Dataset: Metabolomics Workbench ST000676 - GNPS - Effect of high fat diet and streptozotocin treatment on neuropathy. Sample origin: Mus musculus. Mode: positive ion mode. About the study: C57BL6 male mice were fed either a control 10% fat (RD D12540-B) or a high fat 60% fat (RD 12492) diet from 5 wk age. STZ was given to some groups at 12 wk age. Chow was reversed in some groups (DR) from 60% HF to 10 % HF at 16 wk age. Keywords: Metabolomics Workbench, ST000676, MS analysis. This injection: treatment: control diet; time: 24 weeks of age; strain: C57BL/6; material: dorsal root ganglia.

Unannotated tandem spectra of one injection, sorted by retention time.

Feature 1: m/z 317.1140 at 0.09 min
  (59.0625 4)
  (81.0679 2)
  (88.1100 4)
  (98.9732 10)
  (128.9468 3)
  (136.9258 3)
  (154.9268 4)
  (171.1115 2)
  (179.0775 4)
  (196.9124 3)
  (196.9410 4)
  (197.0870 5)
  (197.0995 3)
  (211.0009 3)
  (213.0554 2)
  (213.0802 3)
  (214.9443 7)
  (219.0748 2)
  (234.0752 2)
  (256.9573 100)
  (257.0115 3)
  (257.0783 2)
  (257.9605 2)
  (258.1737 2)
  (274.9695 2)
  (282.1695 4)
  (282.2469 9)
  (298.8891 2)
  (298.9512 2)
  (300.1141 3)
  (300.1344 2)
  (300.1576 7)
  (300.2626 6)

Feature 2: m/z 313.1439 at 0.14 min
  (59.0613 2)
  (65.0383 2)
  (91.0522 76)
  (121.0245 3)
  (149.0186 100)
  (205.0793 32)
  (239.0630 4)
  (254.1797 1)
  (271.9297 2)
  (295.1728 1)
  (295.1978 1)
  (296.1848 2)
  (296.2100 2)

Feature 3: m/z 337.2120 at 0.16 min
  (59.0628 100)
  (201.0467 1)
  (214.9535 1)
  (216.9491 2)
  (279.0926 6)
  (337.2126 65)

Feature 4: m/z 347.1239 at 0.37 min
  (77.9896 4)
  (93.0162 10)
  (95.0134 8)
  (96.9198 7)
  (112.8928 100)
  (114.8899 50)
  (166.9465 6)
  (181.9922 5)
  (183.9899 34)
  (185.9869 36)
  (187.9832 5)
  (198.0838 5)
  (226.0790 11)
  (227.0726 4)
  (230.8047 6)
  (234.0988 4)
  (238.9917 10)
  (240.0913 4)
  (241.0894 12)
  (255.1031 4)
  (268.0874 4)
  (269.0867 5)
  (270.8175 6)
  (283.1007 5)
  (286.0994 4)
  (287.0925 15)
  (291.9946 7)
  (293.9904 8)
  (301.1060 13)
  (311.0947 13)
  (315.1230 16)
  (319.1211 7)
  (329.1047 12)
  (329.1312 5)
  (329.1675 4)
  (330.1165 6)

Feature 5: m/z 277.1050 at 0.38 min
  (96.9224 1)
  (112.8957 100)
  (136.9401 6)
  (277.1047 54)

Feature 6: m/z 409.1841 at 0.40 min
  (112.8951 12)
  (114.8923 20)
  (136.9401 7)
  (138.9370 2)
  (210.8729 3)
  (212.8701 11)
  (234.9184 3)
  (236.9140 2)
  (268.8306 2)
  (276.8965 1)
  (292.8741 1)
  (308.8485 5)
  (310.8476 45)
  (311.0646 1)
  (327.0424 2)
  (334.8917 1)
  (409.1831 100)

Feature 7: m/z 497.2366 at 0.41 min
  (136.9396 78)
  (202.9686 1)
  (218.9426 56)
  (234.9166 40)
  (300.9462 26)
  (315.9180 1)
  (316.9201 83)
  (317.9223 1)
  (332.8947 21)
  (398.9236 32)
  (414.8966 6)
  (497.2351 100)

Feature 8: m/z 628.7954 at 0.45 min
  (112.8965 4)
  (136.9398 31)
  (138.9368 12)
  (176.8744 7)
  (218.9449 3)
  (234.9171 57)
  (236.9159 43)
  (276.9099 3)
  (284.9713 4)
  (292.8759 11)
  (294.8723 4)
  (296.8884 2)
  (308.8543 2)
  (310.8527 2)
  (332.8948 59)
  (334.8917 81)
  (372.8251 4)
  (390.8500 4)
  (425.1414 4)
  (430.8732 16)
  (432.8709 31)
  (432.9855 2)
  (448.8083 6)
  (464.9482 4)
  (464.9619 8)
  (470.8013 4)
  (470.8174 4)
  (472.8768 4)
  (528.8444 12)
  (528.8705 2)
  (530.8502 100)
  (531.0106 5)
  (568.7769 6)
  (568.7956 4)
  (569.0804 2)
  (584.8084 7)

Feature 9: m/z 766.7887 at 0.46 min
  (112.8972 8)
  (218.9475 6)
  (234.9218 15)
  (236.9109 3)
  (292.8751 35)
  (308.8474 16)
  (316.9181 15)
  (332.8941 12)
  (390.8543 7)
  (406.8281 5)
  (414.8269 3)
  (425.1262 5)
  (425.1398 9)
  (430.8682 3)
  (472.8387 3)
  (472.8587 23)
  (488.8299 34)
  (489.0746 4)
  (489.1839 3)
  (496.9052 6)
  (570.7507 4)
  (570.8335 31)
  (586.8071 40)
  (586.8506 3)
  (586.9594 3)
  (602.8042 5)
  (610.8655 9)
  (666.7217 4)
  (668.7947 9)
  (668.8221 12)
  (668.8527 8)
  (668.9315 5)
  (706.7867 3)
  (706.8569 15)
  (766.7964 100)

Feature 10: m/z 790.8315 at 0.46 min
  (136.9386 3)
  (176.8780 2)
  (218.9418 7)
  (234.9163 10)
  (300.9490 2)
  (308.8601 2)
  (316.9206 20)
  (316.9458 2)
  (332.8936 15)
  (339.2915 2)
  (340.8780 2)
  (341.3042 3)
  (346.9387 1)
  (352.2744 1)
  (398.9281 4)
  (404.1812 1)
  (414.8986 15)
  (416.8762 1)
  (430.8617 2)
  (492.8360 2)
  (496.8878 7)
  (496.9116 9)
  (512.8734 17)
  (534.8196 3)
  (594.7242 1)
  (594.8782 25)
  (605.5451 100)
  (606.5491 4)
  (610.8525 15)
  (610.9597 1)
  (626.8318 3)
  (692.7482 2)
  (692.8527 16)
  (730.7463 4)
  (730.7896 2)
  (790.8326 46)

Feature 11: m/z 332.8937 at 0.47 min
  (136.9403 100)
  (176.8756 1)
  (234.9172 82)
  (235.0589 1)
  (251.1090 1)
  (332.8947 37)

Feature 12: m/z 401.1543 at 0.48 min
  (122.9247 9)
  (136.9397 100)
  (138.9389 49)
  (160.9038 9)
  (176.8749 18)
  (180.0530 5)
  (195.0711 5)
  (204.9317 9)
  (218.9454 30)
  (220.9418 33)
  (234.9147 14)
  (236.9142 18)
  (271.0962 30)
  (299.1197 5)
  (300.9509 29)
  (302.9078 43)
  (302.9465 40)
  (303.0532 35)
  (303.0779 4)
  (303.1045 4)
  (303.1306 9)
  (313.1357 5)
  (313.1441 5)
  (316.9215 19)
  (318.8885 5)
  (318.9202 36)
  (319.0859 14)
  (319.1162 49)
  (327.1257 5)
  (327.1484 7)
  (340.8789 6)
  (340.8965 4)
  (341.0107 31)
  (371.1151 7)
  (371.1423 5)
  (383.2195 5)

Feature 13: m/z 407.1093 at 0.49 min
  (105.0673 3)
  (106.0753 2)
  (112.8952 23)
  (122.0713 1)
  (123.0729 2)
  (136.9380 9)
  (136.9777 3)
  (150.9751 2)
  (160.9022 2)
  (166.9524 3)
  (180.9700 2)
  (210.8727 10)
  (213.1263 2)
  (223.1400 2)
  (234.9214 2)
  (248.9451 1)
  (264.9316 3)
  (308.8528 39)
  (309.0998 2)
  (309.1170 2)
  (309.1486 12)
  (309.1858 2)
  (323.0892 2)
  (324.9197 5)
  (325.0959 3)
  (325.1310 1)
  (330.2152 1)
  (346.9296 1)
  (347.0861 2)
  (347.1011 2)
  (347.1465 2)
  (371.1165 2)
  (389.1872 6)
  (390.1946 21)
  (390.2735 11)
  (407.1146 100)

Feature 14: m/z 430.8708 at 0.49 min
  (136.9404 86)
  (138.9395 2)
  (166.9486 5)
  (176.8767 3)
  (234.8922 2)
  (234.9175 96)
  (240.0841 2)
  (251.0272 2)
  (251.0999 3)
  (270.8762 4)
  (272.8698 3)
  (274.9060 3)
  (297.1237 3)
  (301.1186 3)
  (313.1283 3)
  (327.1408 7)
  (328.1543 19)
  (329.1402 3)
  (329.1536 5)
  (332.8894 100)
  (333.0465 3)
  (333.0787 5)
  (333.1216 4)
  (342.1662 11)
  (342.1798 2)
  (349.1367 3)
  (370.8514 11)
  (371.0677 3)
  (371.1042 2)
  (401.1945 7)
  (414.1713 7)
  (414.1953 4)
  (416.1971 2)
  (430.8756 28)

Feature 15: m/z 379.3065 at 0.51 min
  (88.1135 100)
  (114.8954 5)
  (116.0555 13)
  (136.9422 11)
  (136.9741 7)
  (138.9400 8)
  (164.0199 11)
  (176.1087 4)
  (176.8850 8)
  (218.1237 7)
  (232.0762 6)
  (236.9464 14)
  (250.0912 14)
  (252.9222 4)
  (277.1873 6)
  (279.0356 4)
  (281.0856 6)
  (281.1154 34)
  (281.1455 7)
  (292.1411 6)
  (292.2044 11)
  (294.8711 7)
  (294.9284 20)
  (295.1935 7)
  (296.2044 4)
  (296.8606 4)
  (296.9248 23)
  (304.2025 13)
  (319.0789 7)
  (330.2238 8)
  (334.9235 13)
  (344.2363 17)
  (361.2686 13)
  (362.1213 66)
  (362.1612 8)
  (362.2412 38)

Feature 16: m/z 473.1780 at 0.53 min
  (59.0628 29)
  (86.0733 1)
  (87.0766 1)
  (97.0764 2)
  (112.8978 4)
  (136.9359 2)
  (180.0498 3)
  (182.1903 4)
  (195.0485 2)
  (213.0496 1)
  (283.0962 6)
  (292.8769 5)
  (317.1193 1)
  (343.1080 3)
  (343.1685 2)
  (361.1932 2)
  (375.1588 2)
  (391.1692 2)
  (413.0754 2)
  (413.1226 1)
  (415.2141 2)
  (415.2350 3)
  (473.1785 100)

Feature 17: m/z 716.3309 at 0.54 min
  (268.2040 3)
  (330.1570 100)
  (330.3508 1)
  (341.2929 4)
  (387.1906 1)
  (398.2420 3)
  (414.2145 6)
  (425.1325 8)
  (426.1526 1)
  (716.3264 24)

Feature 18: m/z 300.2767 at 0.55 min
  (57.0713 1)
  (58.0682 17)
  (109.0992 2)
  (119.0886 1)
  (127.0669 1)
  (130.9417 1)
  (140.1435 17)
  (155.1148 1)
  (157.1051 1)
  (159.1130 1)
  (167.1471 1)
  (179.1047 2)
  (187.1504 2)
  (189.1615 1)
  (198.9440 1)
  (205.1239 1)
  (209.1551 6)
  (235.1658 7)
  (237.1832 2)
  (247.1693 3)
  (247.2022 2)
  (259.1628 2)
  (261.1796 3)
  (263.7354 8)
  (265.1764 2)
  (265.1941 2)
  (265.2159 4)
  (275.2046 1)
  (282.2457 2)
  (283.1501 2)
  (283.1795 3)
  (283.1953 1)
  (283.2241 1)
  (283.2675 1)
  (291.7610 1)
  (300.2793 100)

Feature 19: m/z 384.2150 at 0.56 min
  (59.0637 20)
  (82.0767 1)
  (102.1314 1)
  (105.0685 1)
  (265.1459 1)
  (265.1770 1)
  (302.1401 1)
  (302.1646 1)
  (321.2518 1)
  (326.2816 2)
  (349.1729 1)
  (366.2848 4)
  (366.3091 1)
  (367.1565 1)
  (367.2201 2)
  (367.2376 1)
  (367.2571 2)
  (367.2747 1)
  (367.3120 1)
  (376.2738 1)
  (384.2163 100)

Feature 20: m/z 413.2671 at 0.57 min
  (88.1128 35)
  (326.1648 2)
  (338.1603 2)
  (378.1797 1)
  (378.2179 2)
  (395.2030 1)
  (396.2317 11)
  (413.2691 100)

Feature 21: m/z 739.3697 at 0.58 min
  (364.1244 3)
  (414.2167 100)
  (425.1378 18)
  (739.3699 13)

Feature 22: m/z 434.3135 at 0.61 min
  (59.0631 15)
  (119.0857 5)
  (120.0888 3)
  (121.0921 1)
  (135.0800 2)
  (136.0835 2)
  (137.0872 1)
  (282.1414 1)
  (283.1420 1)
  (376.2625 2)
  (416.2179 1)
  (417.2170 19)
  (434.3121 100)

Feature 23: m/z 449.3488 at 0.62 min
  (74.0978 13)
  (133.0630 1)
  (292.1964 1)
  (297.1295 1)
  (318.3104 1)
  (351.1956 1)
  (376.2571 11)
  (432.2026 1)
  (449.3496 100)

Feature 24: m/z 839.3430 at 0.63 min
  (88.1132 1)
  (425.1363 28)
  (453.1685 100)
  (463.3658 39)
  (464.3681 43)
  (839.3367 23)

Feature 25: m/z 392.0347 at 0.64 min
  (127.0748 7)
  (133.1040 2)
  (149.0226 38)
  (150.0244 15)
  (155.1199 3)
  (167.0320 3)
  (169.1254 3)
  (306.8687 7)
  (308.1891 11)
  (350.9933 4)
  (357.2323 8)
  (374.2412 18)
  (374.2643 16)
  (375.2463 42)
  (375.2711 4)
  (376.2605 100)

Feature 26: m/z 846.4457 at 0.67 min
  (119.0856 8)
  (135.0811 2)
  (281.1382 5)
  (295.1187 1)
  (397.1993 2)
  (415.2124 100)
  (432.2375 59)
  (661.6147 6)
  (846.4370 48)

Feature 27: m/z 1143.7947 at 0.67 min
  (376.2593 57)
  (393.2861 93)
  (751.5096 27)
  (768.5380 100)
  (1143.7963 30)

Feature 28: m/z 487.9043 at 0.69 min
  (58.0681 3)
  (74.0986 3)
  (102.1242 1)
  (119.0845 1)
  (140.1436 7)
  (209.1580 1)
  (235.1683 1)
  (259.1698 1)
  (263.7273 2)
  (263.7420 1)
  (299.3300 1)
  (300.2791 51)
  (300.7784 1)
  (306.9107 1)
  (321.2728 3)
  (341.2438 1)
  (347.2880 4)
  (348.2823 3)
  (348.3133 1)
  (374.3089 2)
  (376.2580 25)
  (387.3171 1)
  (400.2369 1)
  (414.2242 3)
  (460.4117 38)
  (487.9054 100)

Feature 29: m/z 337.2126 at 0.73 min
  (59.0628 91)
  (88.1133 3)
  (149.0628 6)
  (193.0899 4)
  (276.9543 6)
  (279.0946 19)
  (319.2045 5)
  (337.2159 100)

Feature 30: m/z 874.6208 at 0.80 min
  (348.2893 1)
  (460.4130 100)
  (689.6448 28)
  (874.6244 66)

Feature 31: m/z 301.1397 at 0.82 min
  (58.0673 10)
  (59.0700 1)
  (123.1180 1)
  (127.0716 1)
  (132.9322 1)
  (139.0760 1)
  (140.1432 7)
  (141.1462 2)
  (180.9813 1)
  (183.1747 1)
  (209.1520 3)
  (210.1537 1)
  (235.1657 4)
  (236.1751 2)
  (240.2327 38)
  (259.1584 1)
  (261.1850 1)
  (262.1820 1)
  (264.2357 2)
  (266.2171 1)
  (275.2022 1)
  (276.2032 1)
  (283.2297 1)
  (284.2245 1)
  (284.2871 1)
  (301.1410 100)

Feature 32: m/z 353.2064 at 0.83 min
  (59.0659 2)
  (69.0722 1)
  (74.0965 1)
  (85.0423 2)
  (89.1149 2)
  (112.9009 1)
  (123.1147 1)
  (147.0799 1)
  (151.0788 2)
  (161.1033 1)
  (175.1197 5)
  (189.1244 1)
  (203.1418 3)
  (205.0898 1)
  (230.2404 1)
  (231.0980 1)
  (232.9114 2)
  (235.0325 1)
  (235.1310 1)
  (241.1819 1)
  (293.0782 1)
  (295.2096 1)
  (297.1468 1)
  (317.2477 2)
  (335.1736 5)
  (335.2560 4)
  (336.2404 1)
  (336.2714 2)
  (353.2109 100)

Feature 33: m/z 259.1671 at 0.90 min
  (54.9862 2)
  (55.0589 2)
  (59.0661 2)
  (81.0726 5)
  (98.9749 22)
  (107.0461 8)
  (109.1029 7)
  (115.0559 2)
  (121.0629 3)
  (135.0793 5)
  (137.0966 4)
  (147.0444 2)
  (147.0829 5)
  (158.0118 56)
  (158.0878 3)
  (161.0927 3)
  (175.0759 2)
  (185.1322 1)
  (188.1088 2)
  (189.1181 4)
  (197.1987 3)
  (198.9437 2)
  (198.9577 2)
  (199.0441 7)
  (199.1138 10)
  (202.1227 1)
  (203.1413 1)
  (203.1705 2)
  (216.1096 3)
  (217.1146 2)
  (217.1281 3)
  (218.0369 8)
  (218.0577 10)
  (231.1768 1)
  (242.2196 8)
  (259.1689 100)

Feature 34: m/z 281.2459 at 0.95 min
  (57.0741 2)
  (58.0771 1)
  (65.0421 2)
  (81.0776 2)
  (93.0371 2)
  (98.9830 1)
  (105.0667 1)
  (113.0705 2)
  (119.0843 1)
  (121.0303 4)
  (122.0327 5)
  (123.0301 2)
  (123.0411 2)
  (123.1168 1)
  (127.0759 3)
  (133.0682 1)
  (138.0372 2)
  (147.1115 1)
  (149.0235 52)
  (150.0259 89)
  (151.0276 100)
  (158.9953 1)
  (180.1057 1)
  (197.1069 1)
  (198.0890 2)
  (198.1227 1)
  (205.0860 4)
  (206.0915 8)
  (207.0933 20)
  (239.1606 2)
  (263.2063 2)
  (263.2350 4)

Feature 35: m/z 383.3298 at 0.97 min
  (59.0621 1)
  (71.0624 1)
  (81.0728 1)
  (107.0506 1)
  (135.1200 1)
  (157.1057 1)
  (175.1080 1)
  (185.1392 1)
  (211.1461 1)
  (301.1411 17)
  (322.9925 1)
  (326.2896 1)
  (347.2756 1)
  (365.2997 1)
  (365.3283 1)
  (366.2931 1)
  (366.3799 2)
  (383.3293 100)

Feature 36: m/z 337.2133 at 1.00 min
  (59.0633 100)
  (121.0990 2)
  (135.0735 3)
  (149.0687 3)
  (177.1638 1)
  (187.0714 1)
  (198.1396 1)
  (201.0466 4)
  (215.1033 4)
  (264.1852 2)
  (275.0296 1)
  (277.2280 2)
  (279.0854 4)
  (279.0977 5)
  (279.1116 2)
  (295.2213 2)
  (302.2213 4)
  (319.2301 1)
  (319.2503 1)
  (319.2696 3)
  (337.2095 93)

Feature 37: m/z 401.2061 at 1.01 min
  (59.0625 44)
  (88.0738 1)
  (88.1132 42)
  (89.1173 9)
  (102.1236 1)
  (121.1020 1)
  (135.1176 3)
  (234.1244 3)
  (240.1383 5)
  (296.9603 3)
  (319.1091 8)
  (319.2188 3)
  (341.0917 7)
  (341.1073 1)
  (342.2463 5)
  (366.3527 5)
  (383.2826 5)
  (384.2227 5)
  (401.2091 100)

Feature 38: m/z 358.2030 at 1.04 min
  (88.1140 2)
  (91.0519 1)
  (98.9776 1)
  (149.0250 3)
  (152.0624 2)
  (183.1165 4)
  (184.1191 3)
  (229.0467 2)
  (240.1827 2)
  (255.1942 2)
  (256.9641 14)
  (274.9586 1)
  (281.2088 1)
  (284.2360 22)
  (285.2397 100)
  (300.2920 1)
  (309.2054 2)
  (313.1437 3)
  (323.2118 2)
  (341.0921 37)
  (341.2242 1)
  (341.2614 1)
  (341.2981 5)
  (358.2076 6)

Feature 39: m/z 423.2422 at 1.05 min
  (59.0623 9)
  (88.1106 22)
  (96.9202 46)
  (111.0881 37)
  (149.0200 14)
  (149.0631 43)
  (180.9823 48)
  (199.1128 83)
  (200.1168 100)
  (217.1902 52)
  (378.2636 92)

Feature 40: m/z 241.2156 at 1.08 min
  (54.9872 3)
  (69.0714 4)
  (71.9549 2)
  (86.0447 1)
  (95.0873 2)
  (98.9753 100)
  (99.0086 2)
  (121.1055 1)
  (123.1162 2)
  (128.0786 3)
  (140.0011 53)
  (158.0131 2)
  (158.9874 3)
  (159.0005 6)
  (159.0312 17)
  (177.0028 1)
  (180.9778 24)
  (181.0291 7)
  (181.9844 4)
  (199.1487 1)
  (200.0208 6)
  (200.0619 11)
  (200.2028 2)
  (205.2034 1)
  (223.2060 2)
